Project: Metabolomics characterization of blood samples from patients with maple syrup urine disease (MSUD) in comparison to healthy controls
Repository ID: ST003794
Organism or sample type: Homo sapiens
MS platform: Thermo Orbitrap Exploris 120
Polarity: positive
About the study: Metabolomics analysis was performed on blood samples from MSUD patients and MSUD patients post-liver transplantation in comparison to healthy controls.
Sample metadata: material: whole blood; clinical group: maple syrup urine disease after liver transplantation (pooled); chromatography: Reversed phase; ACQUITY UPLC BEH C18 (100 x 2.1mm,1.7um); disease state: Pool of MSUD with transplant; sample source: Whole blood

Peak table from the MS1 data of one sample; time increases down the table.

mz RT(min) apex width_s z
574.0598 1.61 5.4e5 1 2
710.9738 1.61 5.3e5 2 -
778.0641 1.61 5.3e5 4 -
705.1398 1.61 5.3e5 2 -
696.1608 1.61 4.9e5 2 -
855.0456 1.61 4.7e5 1 -
772.8720 1.61 4.7e5 1 -
658.3610 1.61 4.6e5 2 -
378.1508 1.61 4.6e5 2 -
855.8683 1.61 4.4e5 1 -
561.3047 1.61 4.3e5 1 -
845.8664 1.61 4.3e5 1 -
851.7658 1.61 4.0e5 2 -
377.7339 1.61 4.0e5 1 -
441.1669 1.61 3.9e5 2 -
506.1804 1.61 3.9e5 2 -
524.7633 1.61 3.8e5 1 -
855.4742 1.61 3.8e5 2 2
855.6677 1.61 3.6e5 2 -
499.1907 1.61 3.6e5 2 -
769.4258 1.61 3.5e5 2 -
95.2752 1.61 3.3e5 1 -
504.2013 1.61 3.3e5 2 -
778.2443 1.61 3.3e5 2 -
527.9472 1.61 3.1e5 1 -
654.6160 1.61 3.0e5 1 -
747.9885 1.61 2.2e5 1 -
714.3096 1.61 1.4e6 1 -
612.7667 1.61 9.9e5 1 -
545.5541 1.61 9.8e5 2 -
412.1459 1.61 9.4e5 2 2
491.1935 1.61 9.4e5 1 2
245.1860 1.61 9.0e5 1 -
399.1563 1.61 9.0e5 1 -
769.2434 1.61 8.6e5 1 -
748.2919 1.61 8.5e5 1 -
772.5362 1.61 8.4e5 1 -
775.4269 1.61 8.1e5 1 -
612.6951 1.61 7.9e5 1 -
79.4053 1.61 7.8e5 2 -
769.1515 1.61 7.7e5 2 -
705.3067 1.61 7.3e5 1 -
856.9702 1.61 7.2e5 2 -
775.6078 1.61 7.1e5 1 -
705.0565 1.61 7.0e5 1 3
748.4154 1.61 7.0e5 2 -
86.6139 1.61 6.9e5 2 -
86.6240 1.61 6.8e5 2 -
79.4239 1.61 6.5e5 1 -
612.6234 1.61 6.4e5 2 -
436.1740 1.61 6.4e5 2 -
79.4146 1.61 6.3e5 2 -
926.3036 1.61 6.2e5 2 3
79.3961 1.61 6.2e5 2 -
384.1509 1.61 6.1e5 1 -
772.3700 1.61 6.0e5 1 3
612.5521 1.61 5.6e5 2 -
86.6341 1.61 5.5e5 1 -
79.4331 1.61 5.2e5 1 -
73.3143 1.61 5.0e5 1 -
769.0610 1.61 4.7e5 2 -
855.5695 1.61 4.6e5 2 -
709.8892 1.61 4.5e5 2 -
933.1178 1.61 4.5e5 2 -
855.1886 1.61 4.4e5 2 -
748.1658 1.61 4.4e5 1 2
727.0704 1.61 4.3e5 1 -
73.2972 1.61 4.3e5 1 -
73.3229 1.61 4.0e5 2 -
73.3058 1.61 4.0e5 1 -
709.7231 1.61 3.9e5 1 3
398.1486 1.61 3.8e5 2 -
86.6442 1.61 3.8e5 1 -
658.7468 1.61 3.8e5 1 -
492.2017 1.61 3.7e5 1 -
713.1415 1.61 3.6e5 2 -
655.4377 1.61 3.6e5 1 -
79.3868 1.61 3.5e5 1 -
950.5219 1.61 3.5e5 1 -
952.0767 1.61 3.5e5 1 -
769.5170 1.61 3.4e5 2 -
711.0594 1.61 3.4e5 2 -
524.5128 1.61 3.4e5 1 -
774.5140 1.61 3.4e5 1 -
853.0680 1.61 3.3e5 2 -
713.5595 1.61 3.2e5 2 -
377.1432 1.61 3.1e5 1 -
933.1780 1.61 3.1e5 1 -
783.2467 1.61 3.1e5 2 -
262.0981 1.61 3.0e5 1 -
939.8498 1.61 3.0e5 1 -
658.4400 1.61 2.9e5 2 -
631.3393 1.61 2.8e5 2 -
773.2438 1.61 2.5e5 2 -
391.1410 1.61 2.4e5 2 -
658.5927 1.61 2.1e5 2 -
780.1576 1.61 1.1e6 2 -
794.4057 1.61 1.1e6 2 -
779.1550 1.61 1.0e6 2 -
660.2881 1.61 7.1e5 2 -
